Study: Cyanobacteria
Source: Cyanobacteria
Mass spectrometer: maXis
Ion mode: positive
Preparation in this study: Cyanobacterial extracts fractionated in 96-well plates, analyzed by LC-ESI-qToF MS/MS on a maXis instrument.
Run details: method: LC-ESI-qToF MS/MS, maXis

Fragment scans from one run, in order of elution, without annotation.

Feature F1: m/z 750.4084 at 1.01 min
709.3802 100
710.3848 52
711.3813 48
712.3870 20
693.3408 6
695.3503 4
713.3918 4

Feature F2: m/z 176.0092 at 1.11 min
97.9939 100
137.0013 93
106.9998 68
116.0039 51
146.0060 41
137.9996 26
101.0025 24
107.9973 17
158.1142 17
98.9936 15
99.9893 8
139.0007 8
106.9618 8
108.9969 8
105.9802 8
133.0655 7
147.9999 7
144.9935 7

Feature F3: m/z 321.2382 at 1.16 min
162.9730 100
240.9874 40
180.9837 13
241.9925 10
242.9812 9
319.2247 8
163.9796 6
197.0112 6
164.9671 6
232.8640 6
262.9975 6
196.0654 6
243.9601 6
118.9838 6
226.1075 6
244.9734 6
101.9501 4
246.9222 4

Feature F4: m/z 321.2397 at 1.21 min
162.9738 100
240.9892 23
242.9811 17
163.9719 10
168.0785 10
181.9892 9
147.9441 9
164.9776 9
228.9775 8
173.0508 8
180.9835 8
84.9611 8
168.9155 7
88.9529 7
184.9383 7
195.0327 7
182.9826 6
184.9843 6

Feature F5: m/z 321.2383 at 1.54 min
162.9729 100
240.9882 43
163.9803 16
242.9901 12
242.1105 10
95.0630 10
110.9524 10
134.9546 9
180.9859 9
201.9667 8
246.0158 8
200.9582 8
300.9514 7
167.9777 7
319.2225 7
164.9695 5

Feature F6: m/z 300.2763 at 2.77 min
300.2770 100
240.9887 23
257.2461 20
162.9726 16
219.0978 13
229.0776 12
235.1534 11
173.0351 11
165.0297 10
221.9133 10
284.0834 10
207.0645 9
218.9201 9
140.1408 9
197.0615 9
280.1689 9
105.0663 9
166.9966 9

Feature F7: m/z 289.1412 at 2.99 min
289.1398 100
287.1279 13
238.9869 9
137.0995 9
231.1465 8
110.1030 8
273.1772 8
183.0836 7
175.0700 7
174.0524 7
207.1361 7
173.1372 7
231.0996 7
240.0342 7
211.1512 7
241.1146 7
244.0875 7
137.0612 6

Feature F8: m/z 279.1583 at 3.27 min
203.1045 100
279.1580 21
240.0684 13
204.1071 10
277.1369 9
159.1136 8
149.1302 8
173.0927 8
277.0957 7
201.0730 7
203.1801 7
151.0590 7
235.1717 6
237.0686 6
101.0012 6
217.2037 6
191.1443 6
119.0923 6

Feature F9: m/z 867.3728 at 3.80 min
453.1651 100
454.1689 43
455.1704 27
437.1933 11
231.1299 7
146.1365 7
329.1673 6
248.1026 6
342.4128 6
552.3318 6
747.7944 6
243.1028 6
600.9941 6
291.1070 6
434.0886 6
247.1223 5
193.0836 5
356.0735 5

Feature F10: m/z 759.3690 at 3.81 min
437.1941 100
438.1940 38
439.1980 17
165.1354 7
438.2452 7
699.8085 7
124.0427 6
181.1230 6
327.1627 6
155.0824 6
439.2708 6
401.2221 6
444.0473 6
128.0602 6
361.1578 6
677.5386 5
462.9536 5
669.2390 5

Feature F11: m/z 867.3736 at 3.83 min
453.1674 100
454.1709 28
455.1613 17
302.1927 12
410.8392 11
437.1900 10
294.1885 9
819.2680 9
238.9594 8
371.7418 8
727.8575 8
745.2663 8
181.0883 8
606.3246 8
511.7664 8
387.1830 7
479.9757 7
775.0613 7

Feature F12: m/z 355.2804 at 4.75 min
355.2827 100
288.9215 12
275.1637 10
328.9548 10
313.1438 9
326.6630 9
273.0822 9
279.1208 9
293.0804 9
209.1176 8
160.1221 8
319.2166 8
89.0582 8
200.8967 8
261.1773 8
277.1326 8
275.9510 8
352.9226 8

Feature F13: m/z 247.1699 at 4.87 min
247.1706 100
162.9744 17
123.1223 12
100.9897 11
245.1293 10
107.0853 10
161.0929 10
175.0963 10
95.0475 9
135.0425 9
203.1396 9
245.2174 9
109.0612 9
121.0595 9
150.9660 9
221.7769 9
170.0374 8
245.0993 8

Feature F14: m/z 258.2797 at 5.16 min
258.2776 100
136.9527 8
256.2596 8
179.9688 7
239.0915 6
180.9649 6
230.9725 6
182.9408 5
161.1157 5
151.0663 5
163.1176 5
241.1826 5
122.0887 5
159.1186 5
133.0861 5
145.1061 5
193.1610 5
215.0706 5

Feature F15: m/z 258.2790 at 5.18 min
258.2780 100
197.1201 5
165.1626 4
149.1366 4
231.9627 4
216.0057 4
124.8309 4
190.0892 4
127.1497 3
184.0652 3
211.1918 3
224.1962 3
218.1051 3
125.0979 3
177.0851 3
237.9512 3
148.1209 3
167.0789 3

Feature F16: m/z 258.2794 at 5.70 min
258.2785 100
256.2975 25
189.1603 8
240.2647 7
223.0625 5
156.9371 5
211.2036 5
256.2623 4
91.0849 4
206.0607 4
215.9796 4
223.9253 4
256.0928 4
189.0536 4
182.9061 4
120.9962 4
165.0759 4
238.2647 4

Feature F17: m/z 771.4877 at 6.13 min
771.4858 100
174.0761 3
117.0961 3
434.2920 3
357.1598 3
657.8578 3
669.7799 3
710.8135 3
338.1212 3
556.6860 3
247.1255 3
436.8299 3
393.1861 3
400.9153 3
586.8509 3
768.8787 3
281.1291 2
325.0638 2

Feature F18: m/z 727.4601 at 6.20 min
727.4590 100
723.5058 4
226.9485 4
394.2409 4
450.8851 3
303.1347 3
529.3120 3
295.1693 3
676.1312 3
725.2482 3
123.1158 3
243.1124 3
449.2469 3
148.1163 2
231.1211 2
608.4588 2
265.1485 2
248.2190 2

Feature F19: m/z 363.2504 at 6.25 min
363.2506 100
361.2422 12
158.9616 8
286.3132 8
95.0846 8
307.9077 7
321.8820 7
259.8891 6
320.2309 6
361.1984 6
316.8776 6
161.8950 6
195.1192 6
284.2180 6
195.0497 6
269.9339 6
215.7662 6
316.1911 6

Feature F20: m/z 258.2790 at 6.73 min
258.2782 100
218.0820 11
137.1044 11
196.9807 11
217.9409 11
163.1077 10
147.1183 9
133.0817 9
256.3016 9
145.1423 9
220.0202 9
126.0995 8
133.0542 8
164.1261 8
163.0620 8
155.0802 8
195.9680 7
199.9612 7

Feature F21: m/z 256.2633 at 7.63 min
256.2628 100
195.9095 6
183.1161 5
239.1403 5
109.1043 4
157.0992 4
165.9028 4
175.1507 4
143.1018 4
241.1922 4
147.1127 4
188.9168 4
133.1000 4
151.0958 3
215.1760 3
189.1630 3
90.9463 3
102.1070 3

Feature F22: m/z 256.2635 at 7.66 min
256.2642 100
158.1563 4
214.2196 4
254.2411 4
207.1689 4
149.1014 4
251.0870 3
193.9062 3
241.0347 3
219.2121 2
205.0365 2
208.1776 2
254.1745 2

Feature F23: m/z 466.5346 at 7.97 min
466.5326 100
463.2776 12
463.8073 10
242.2817 10
226.9557 9
323.2728 8
207.0335 7
356.1194 7
193.0011 7
429.2846 7
239.1413 7
463.3788 7
247.1417 7
270.3234 7
204.0716 6
427.2664 6
242.9730 6
266.1316 6

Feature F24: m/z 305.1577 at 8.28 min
305.1554 100
303.1427 15
262.8621 10
303.1088 9
245.1149 9
247.1351 9
280.1657 9
303.1970 9
107.9626 8
141.0167 8
187.1129 8
158.9682 8
183.1107 7
234.0410 7
281.9141 7
261.1836 7

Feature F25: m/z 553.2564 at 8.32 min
553.2554 100
551.3541 12
288.9216 10
113.0611 8
205.1133 7
188.1025 6
440.1853 6
366.9532 6
531.9343 6
523.2530 6
193.1309 5
215.0943 5
166.0926 5
382.1153 5
414.9645 5
173.0693 5
223.1278 5
133.0817 5

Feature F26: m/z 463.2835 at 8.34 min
263.9798 100
265.1419 96
411.3923 96
357.1338 87
447.3336 87
263.1655 84
286.3087 84
393.2259 84
348.1269 82
334.2715 80
248.1311 78
463.2892 78
254.9777 76
421.5176 73
225.9581 69
259.9435 67
432.0680 65
431.0550 64

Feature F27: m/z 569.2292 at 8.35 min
569.2287 100
226.9527 16
362.9295 14
363.9325 8
226.9226 7
545.4971 7
137.0625 7
384.2129 7
151.0764 6
386.0760 6
366.1456 6
430.9064 6
564.3060 6
90.9787 6
163.1109 6
205.1647 6
282.9646 6
303.1106 6

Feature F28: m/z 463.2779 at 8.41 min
463.2803 100
389.2248 71
461.1617 70
192.9456 57
171.1320 48
381.2068 48
383.2029 45
405.2392 44
418.1736 44
107.0855 43
442.1124 43
226.9480 40
461.2890 40
238.9503 39
461.3797 39
327.9225 34
393.2121 31

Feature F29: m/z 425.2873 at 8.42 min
425.2857 100
220.9305 16
288.9189 15
383.2578 10
338.8468 9
423.4284 8
181.1207 8
338.1328 7
239.0890 7
423.3752 7
135.0868 7
164.1950 7
333.2501 7
217.2100 7
385.0991 7
411.0415 7
203.1003 6
235.2027 6

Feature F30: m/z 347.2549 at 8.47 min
347.2537 100
345.1436 10
247.2041 8
345.2378 8
143.0686 8
225.1930 8
345.1756 7
241.1181 7
328.2009 7
133.1001 7
223.0626 7
312.1550 6
129.0737 6
248.2190 6
163.1510 6
191.1419 6
276.8644 6

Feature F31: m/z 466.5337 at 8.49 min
466.5341 100
463.2995 9
432.7764 6
270.3207 6
291.1248 6
425.8608 6
262.9207 5
363.1701 5
308.2015 5
463.7770 5
131.0509 5
464.2871 5
134.1033 5
286.8685 5
419.0865 5
271.2045 5
332.9561 5
133.1003 5

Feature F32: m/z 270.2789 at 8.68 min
270.2791 100
223.2083 10
265.0935 9
139.9435 9
229.2099 8
155.1150 7
158.9645 7
231.9025 6

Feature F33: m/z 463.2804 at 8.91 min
289.1923 100
278.1443 98
365.2437 90
142.0634 88
359.3341 87
461.2766 87
109.0698 78
243.9450 77
227.1956 75
305.2177 73
393.2026 73
427.5215 72
181.0886 70
242.1609 70
214.2605 68
425.3104 68
183.0328 67
453.2849 63

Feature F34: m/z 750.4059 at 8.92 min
709.3792 100
711.3813 61
710.3822 43
712.3824 14
693.3772 7
333.0755 7
378.8209 6
165.1296 6
279.1075 6
695.3411 6
713.3896 6
169.1021 5
353.0498 5
655.3393 5
656.3128 5
277.1393 5
301.1524 5
467.5565 5

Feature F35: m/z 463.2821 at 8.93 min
393.1991 100
247.1790 76
221.2145 69
348.1716 61
327.9268 59
391.1489 59
429.2472 59
399.1644 58
398.8940 57
394.2116 55
226.9495 54
329.2581 53
366.2788 53
271.1616 51
274.1159 51
285.2558 51
461.1148 51
242.2877 49

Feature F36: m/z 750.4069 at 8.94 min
709.3787 100
710.3834 60
711.3815 48
712.3766 27
694.3493 7
693.3406 7
226.9510 6
713.3852 6
696.3318 5
362.9266 5
500.7905 4
746.8432 4
288.9233 4
498.8416 4
704.7934 4
747.8480 4
321.2572 3
332.2259 3

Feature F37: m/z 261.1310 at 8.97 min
261.1304 100
259.1189 13
259.2787 8
164.9609 6
189.1276 5
207.1765 5
219.0323 5
147.1152 5
215.0535 4
235.8964 4

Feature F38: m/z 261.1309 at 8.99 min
261.1309 100
259.2799 24
259.1118 12
128.9675 5
259.0815 5
208.1374 5
215.1470 5
259.2095 4
189.0866 4

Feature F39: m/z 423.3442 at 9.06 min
423.3441 100
288.9171 10
170.7935 8
220.9373 8
390.7195 7
354.9329 7
407.3788 7
226.9253 7
253.0046 7
421.2762 6
216.9252 6
289.9334 6
396.2545 6
421.1899 6
376.9402 6
420.2515 6
420.2794 5
226.9494 4

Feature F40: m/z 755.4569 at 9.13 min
711.3807 100
712.3859 70
713.3827 30
710.3842 26
171.0125 11
695.3384 10
355.1212 10
197.9822 10
375.1961 10
696.3564 9
355.2825 9
712.4717 9
695.3923 9
753.4291 9
608.3270 9
167.0330 8
480.9888 8
751.3983 8

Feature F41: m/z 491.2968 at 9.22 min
287.1552 100
158.9660 97
325.1689 88
325.8080 82
355.0952 75
226.9469 70
321.1403 68
356.9202 65
487.3830 63
244.1194 62
447.2840 62
488.3809 62
173.1273 58
242.2819 58
489.3575 43

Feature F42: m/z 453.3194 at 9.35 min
453.3192 100
451.2266 11
287.1484 11
228.9631 10
141.1280 10
451.2987 9
367.1330 8
267.8683 8
314.1523 8
215.1413 8
327.0628 8
400.2511 8
182.9979 8
306.8961 8
276.1678 8
383.3165 7
412.1886 7
386.9137 7

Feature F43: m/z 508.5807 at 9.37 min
508.5788 100
465.2917 9
270.3235 8
449.7791 7
269.1076 7
438.2422 6
491.3893 6
256.2923 6
284.3337 6
381.1919 6
259.1135 6
505.5998 6
241.1215 5
437.2387 5
335.9297 5
337.1017 5
505.3089 5
221.0786 5

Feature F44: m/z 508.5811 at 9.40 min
508.5809 100
441.2733 8
170.0923 8
439.1548 8
303.8352 7
376.8094 7
469.8015 7
308.8944 6
197.1205 6
306.9098 6
431.2123 6
284.3423 6
227.1985 5
506.5274 5
371.1605 5
465.0639 5
393.1828 5
158.9658 5

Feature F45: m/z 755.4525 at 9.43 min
711.3785 100
712.3798 61
710.3788 53
713.3763 19
696.3580 11
226.9510 9
197.9847 6
358.8283 6
709.3692 6
327.2027 6
486.9339 6
685.7651 6
385.1964 5
554.4066 5
697.3633 5
331.1531 5
522.2656 5
710.2942 5

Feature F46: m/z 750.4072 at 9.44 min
709.3786 100
710.3795 45
711.3801 42
712.3827 21
693.3492 5
713.3825 4

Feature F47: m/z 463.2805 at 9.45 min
463.2830 100
423.8789 34
427.7353 32
189.0181 28
242.9109 26
395.9065 22
400.2428 22
431.2619 22
380.1120 21
393.1887 21
188.1026 20
461.2761 20
423.2645 19
171.0254 19
330.9070 19
460.8030 19

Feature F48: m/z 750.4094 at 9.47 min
709.3790 100
711.3826 50
710.3821 43
712.3766 19
713.3904 4
653.3212 3
693.3458 3

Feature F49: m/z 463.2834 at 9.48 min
463.2840 100
158.9632 40
207.0218 38
385.2510 37
452.3061 37
220.9333 36
353.2441 36
432.2624 35
395.1582 34
226.9524 32
260.8653 31
424.8011 31
461.3498 31
354.1911 29
242.2734 28
393.8932 28

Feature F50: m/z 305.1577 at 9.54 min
305.1568 100
303.1312 11
217.1925 7
191.1503 7
109.0969 7
113.0549 6
239.1968 6
121.0992 6
261.2354 5
95.0847 5
174.8993 5

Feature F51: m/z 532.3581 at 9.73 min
532.3599 100
529.3158 25
90.9748 18
226.9524 16
327.9447 14
530.3976 14
529.3958 13
455.2993 13
284.2951 12
127.1498 12
313.1648 12
476.2681 12
109.0697 12
397.2380 12
518.2978 12
318.7935 11
471.7962 11
473.1200 11

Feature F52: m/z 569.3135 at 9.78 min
569.3161 100
226.9523 35
430.9167 14
362.9250 14
200.0993 11
271.0831 10
221.1406 10
109.0677 10
431.9071 10
158.9609 9
532.8486 9
273.0627 9
324.2504 9
534.3290 9
385.3491 9
293.9910 9
109.0989 8
133.0910 8

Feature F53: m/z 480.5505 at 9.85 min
480.5486 100
478.3208 4
193.1255 3
286.3157 3
477.2984 3
460.2820 2
478.1510 2
478.5388 2
287.1447 2
368.0370 2
200.0626 2
217.0516 2
448.2773 2
442.2987 2
231.0880 2
478.2734 2
257.2968 2
290.2220 2

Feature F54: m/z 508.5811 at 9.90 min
508.5804 100
226.9494 7
270.3127 6
425.8277 5
128.0673 5
461.2092 4
315.7946 4
437.2334 4
148.1188 4
276.9308 4
351.1678 4
374.9034 3
133.0875 3
303.9082 3
305.2107 3
316.7893 3
416.2350 3
271.3191 3

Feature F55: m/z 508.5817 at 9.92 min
508.5804 100
306.8987 5
437.2374 4
226.9512 4
381.1878 3
506.2833 3
265.9596 3
256.2700 3
256.2954 2
448.3492 2
445.8158 2
506.3562 2
115.0785 2
173.0879 2
308.8921 2
449.7948 2
477.2726 2
274.8778 2

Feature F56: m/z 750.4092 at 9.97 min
709.3801 100
711.3795 48
710.3825 41
712.3813 19

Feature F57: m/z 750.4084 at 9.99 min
709.3818 100
710.3831 43
711.3808 41
712.3831 18
693.3517 4
713.3837 3

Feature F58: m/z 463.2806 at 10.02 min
393.2052 100
226.9521 93
186.8546 70
454.0312 64
306.8960 59
461.3419 59
337.1382 56
215.2551 54
385.2829 54
461.2817 54
266.8692 52
288.1137 52
185.8846 49
426.1606 49
460.3635 49
128.9518 48
370.3547 48
443.2311 48

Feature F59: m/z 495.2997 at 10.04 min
495.2982 100
226.9491 6
158.9654 6
492.5539 4
463.7556 4
214.2603 4
163.1459 3
453.7890 3
294.9357 3
358.8926 3
474.3245 3
257.1371 3
331.1532 3
270.3167 3
440.3400 3
492.2880 3
362.9276 3
221.1375 2

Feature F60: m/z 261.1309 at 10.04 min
261.1307 100
224.8407 6
259.1837 6
177.0774 6
259.0765 6
177.1622 6
259.2785 5
259.1142 4

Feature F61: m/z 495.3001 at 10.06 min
495.2998 100
226.9494 5
492.5468 3
493.5501 3
362.1920 2
460.8032 2
463.2717 2
454.9772 2
492.2971 2
51.0234 2
328.2082 2
395.2259 2
242.2835 2
312.3181 1
413.2640 1
438.7338 1
493.7877 1
273.1449 1

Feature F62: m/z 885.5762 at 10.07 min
495.2994 100
496.3015 37
413.2631 35
494.5642 24
226.9500 14
362.9348 13
414.2667 10
495.5809 10
497.3068 9
410.4674 8
415.2691 7
495.6609 7
496.5647 7
451.3833 7
885.5829 7
301.1734 6
285.0711 6
411.0981 6

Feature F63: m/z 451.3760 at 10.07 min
451.3776 100
413.2679 45
414.2649 25
393.2184 14
448.2480 10
276.0736 10
228.1987 10
407.2011 10
227.9582 8
437.3509 8
449.1865 8
158.9608 8
414.1585 7
184.8873 7
226.9497 7
301.1476 7
448.3304 5

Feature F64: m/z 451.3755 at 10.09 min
451.3763 100
413.2627 21
226.9529 7
449.2083 7
414.2659 7
254.1463 6
205.0311 6
385.0683 5
245.9294 5
335.2263 5
239.1570 4
449.1496 4
146.9827 4
293.1422 4
410.2274 4
448.7669 4
185.8929 4
371.1598 4

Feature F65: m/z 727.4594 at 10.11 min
727.4581 100
226.9483 15
725.5147 12
183.1084 11
184.8875 10
524.8289 10
725.3893 10
54.0176 9
318.8154 9
388.8855 9
507.2706 9
724.4650 9
262.9304 9
242.9236 8
557.3592 8
200.9506 8
375.2082 8
252.8723 8

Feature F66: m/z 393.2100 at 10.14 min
393.2070 100
373.2441 11
208.9680 10
151.0935 8
333.1773 8
167.0380 8
259.9501 8
149.0212 7
391.1967 5

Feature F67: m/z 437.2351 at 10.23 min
437.2353 100
196.1049 10
184.8881 9
357.1721 8
369.1755 8
252.8818 8
301.1874 8
434.3139 8
434.7122 8
435.1895 8
399.2444 7
195.1223 7
424.4861 7
149.0214 7
355.1326 7
303.8980 6
435.3409 6

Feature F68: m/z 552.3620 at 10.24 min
550.6223 100
552.3585 68
550.3427 41
306.9205 37
204.8971 36
413.8754 32
206.1525 31
205.1650 30
246.0733 30
550.4501 28
175.1206 28
205.1963 27
185.8928 27
158.9660 26
269.9605 26
362.9275 25
481.2778 25
482.2487 25

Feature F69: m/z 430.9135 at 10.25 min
226.9520 100
158.9660 18
429.3167 14
429.2444 9
428.2439 9
428.2784 9
294.9384 8
415.2515 8
188.0742 7
363.2730 7
336.3389 7
133.0936 6
340.6745 6
388.8546 6
184.8877 6
216.1236 6
159.9640 5
300.2025 5

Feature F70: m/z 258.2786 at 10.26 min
258.2796 100
180.8212 49
137.1048 45
145.0996 41
256.3023 38
239.1507 33

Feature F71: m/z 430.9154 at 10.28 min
226.9520 100
158.9658 25
429.1701 19
429.3153 14
320.8636 9
428.2856 9
243.1389 8
427.2879 6
127.1593 6
267.9731 6
365.1033 6
169.0612 5
352.0904 5
389.3022 5
299.1997 5
404.3596 5
416.2480 5
129.9983 5

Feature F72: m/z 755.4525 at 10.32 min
711.3810 100
712.3834 65
710.3824 40
713.3859 17
695.3510 9
694.3531 8
696.3447 7
709.3851 6
226.9515 5
755.4618 4
753.5040 4
711.5742 3
714.3925 3
75.0503 3
654.3197 3

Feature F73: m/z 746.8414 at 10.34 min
709.3803 100
710.3843 26
711.3817 16
693.3502 6

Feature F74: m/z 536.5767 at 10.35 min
536.5732 100
453.7823 18
285.3127 10
504.8204 10
129.9875 10
265.7871 10
171.0746 10
268.7284 10
534.6030 10
492.1916 10
285.2858 10
453.4706 10
362.9532 9
263.8051 9
265.9583 9
405.6798 9
427.2762 9
470.9706 9
